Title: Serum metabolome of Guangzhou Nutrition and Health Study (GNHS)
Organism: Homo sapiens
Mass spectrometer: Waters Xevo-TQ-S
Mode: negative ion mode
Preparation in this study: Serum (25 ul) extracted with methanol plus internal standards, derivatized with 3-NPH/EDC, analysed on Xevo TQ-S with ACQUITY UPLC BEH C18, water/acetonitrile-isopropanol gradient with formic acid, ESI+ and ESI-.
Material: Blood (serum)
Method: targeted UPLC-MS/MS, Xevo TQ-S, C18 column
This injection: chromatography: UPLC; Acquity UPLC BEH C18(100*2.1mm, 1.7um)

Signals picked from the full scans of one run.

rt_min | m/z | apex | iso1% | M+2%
11.16 | 337.200 | 1.9e4 | - | -
11.20 | 334.200 | 1.2e3 | - | -
11.36 | 334.200 | 8.0e3 | - | -
11.36 | 346.200 | 5.1e3 | - | -
11.47 | 346.200 | 7.1e3 | - | -
11.54 | 334.200 | 6.3e3 | - | -
11.54 | 346.200 | 4.8e3 | - | -
11.55 | 337.200 | 2.6e3 | - | -
11.60 | 346.200 | 2.3e4 | - | -
11.62 | 352.200 | 4.7e3 | - | -
11.67 | 346.200 | 5.9e4 | - | -
11.67 | 434.270 | 3.9e4 | - | -
11.70 | 337.200 | 1.7e5 | - | -
11.71 | 334.200 | 1.2e6 | - | -
11.76 | 434.270 | 2.8e4 | - | -
11.83 | 334.200 | 8.8e3 | - | -
11.85 | 434.270 | 1.4e3 | - | -
11.87 | 434.270 | 1.1e4 | - | -
